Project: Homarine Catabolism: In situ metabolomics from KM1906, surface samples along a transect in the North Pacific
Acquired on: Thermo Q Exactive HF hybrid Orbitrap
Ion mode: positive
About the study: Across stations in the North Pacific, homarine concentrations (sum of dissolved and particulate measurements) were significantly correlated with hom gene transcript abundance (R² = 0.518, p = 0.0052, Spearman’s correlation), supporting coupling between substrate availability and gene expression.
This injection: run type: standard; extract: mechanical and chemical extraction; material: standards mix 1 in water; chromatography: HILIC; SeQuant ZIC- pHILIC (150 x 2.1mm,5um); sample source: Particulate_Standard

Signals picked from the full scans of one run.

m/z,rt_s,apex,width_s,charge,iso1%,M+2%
425.936,1060,3.6e4,20,-,-,-
144.139,1060,3.4e4,52,-,-,-
141.114,1060,3.1e4,12,-,-,-
464.930,1060,2.9e4,14,-,-,-
234.134,1060,2.5e4,11,-,-,-
441.914,1061,5.3e4,13,-,-,-
99.067,1061,3.8e4,58,-,-,-
445.926,1061,3.5e4,17,-,-,-
126.066,1061,2.4e4,8,-,-,-
327.001,1062,2.7e4,11,-,-,-
60.067,1062,2.4e4,12,-,-,-
199.054,1063,2.9e4,11,-,-,-
139.123,1063,2.8e4,10,-,-,-
67.042,1063,2.7e4,16,-,-,-
159.065,1064,3.7e4,21,-,-,-
183.036,1064,2.8e4,5,-,-,-
84.064,1064,2.7e4,21,-,-,-
329.965,1065,2.5e4,17,-,-,-
187.126,1066,2.9e4,28,-,-,-
77.039,1067,5.7e4,14,-,-,-
95.546,1067,5.4e4,34,-,-,-
278.995,1067,4.3e4,27,-,-,-
167.107,1067,2.9e4,26,-,-,-
243.017,1068,2.9e4,7,-,-,-
142.002,1069,9.3e4,75,-,-,-
210.109,1069,5.2e4,19,-,-,-
83.039,1069,3.1e4,32,-,-,-
208.967,1069,2.4e4,7,-,-,-
107.086,1069,2.4e4,14,-,-,-
159.022,1070,5.4e4,4,-,-,-
135.102,1070,4.5e4,28,-,-,-
85.052,1070,4.3e4,16,-,-,-
137.057,1070,4.2e4,20,-,-,-
96.055,1070,3.7e4,12,-,-,-
142.123,1070,3.1e4,31,-,-,-
360.181,1070,2.8e4,16,-,-,-
164.137,1070,2.7e4,24,-,-,-
175.990,1070,2.7e4,17,-,-,-
84.081,1071,1.0e5,31,-,-,-
93.041,1071,3.3e4,10,-,-,-
70.041,1071,3.2e4,10,-,-,-
133.097,1071,2.4e4,9,-,-,-
218.003,1072,2.8e4,27,-,-,-
314.147,1072,2.7e4,24,-,-,-
155.107,1072,2.4e4,14,-,-,-
77.039,1073,6.4e4,14,-,-,-
211.097,1073,4.2e4,29,-,-,-
73.066,1073,2.5e4,7,-,-,-
216.095,1074,8.1e4,54,-,-,-
397.972,1074,3.2e4,5,-,-,-
112.076,1074,2.6e4,22,-,-,-
304.993,1074,2.5e4,10,-,-,-
128.107,1074,2.4e4,5,-,-,-
153.091,1074,2.4e4,8,-,-,-
192.954,1074,2.4e4,16,-,-,-
125.020,1075,1.0e5,64,-,-,-
251.136,1075,3.9e4,20,-,-,-
108.045,1075,3.0e4,19,-,-,-
543.942,1075,2.9e4,11,-,-,-
180.073,1075,2.5e4,13,-,-,-
62.982,1075,2.4e4,4,-,-,-
236.953,1075,3.2e4,44,-,-,-
197.995,1075,2.8e4,28,-,-,-
230.140,1075,2.4e4,17,-,-,-
329.965,1076,3.2e4,8,-,-,-
84.045,1076,3.0e4,11,-,-,-
96.056,1077,5.8e4,9,-,-,-
213.078,1077,4.6e4,25,-,-,-
97.077,1077,4.0e4,68,-,-,-
84.056,1077,4.0e4,30,-,-,-
261.006,1077,3.7e4,42,-,-,-
536.166,1077,2.8e4,5,-,-,-
178.023,1077,2.5e4,7,-,-,-
219.990,1078,3.4e4,26,-,-,-
272.143,1078,3.0e4,30,-,-,-
523.896,1078,2.9e4,9,-,-,-
100.087,1078,2.8e4,16,-,-,-
340.083,1078,2.7e4,9,-,-,-
212.165,1078,2.6e4,6,-,-,-
254.999,1078,2.6e4,5,-,-,-
230.085,1079,2.9e4,27,-,-,-
87.056,1079,2.9e4,21,-,-,-
98.978,1079,2.8e4,25,-,-,-
100.040,1079,2.7e4,18,-,-,-
99.988,1079,2.4e4,8,-,-,-
227.237,1080,4.6e4,82,-,-,-
360.181,1080,3.6e4,8,-,-,-
241.155,1080,3.3e4,26,-,-,-
312.113,1080,3.2e4,29,-,-,-
98.097,1080,2.9e4,13,-,-,-
498.917,1080,2.8e4,13,-,-,-
169.122,1080,2.7e4,14,-,-,-
354.978,1080,2.5e4,5,-,-,-
212.986,1081,4.4e4,93,-,-,-
141.014,1081,3.1e4,31,-,-,-
101.071,1082,5.4e4,26,-,-,-
91.030,1082,3.5e4,46,-,-,-
144.031,1082,3.3e4,39,-,-,-
230.065,1082,2.7e4,12,-,-,-
60.067,1083,2.7e4,29,-,-,-
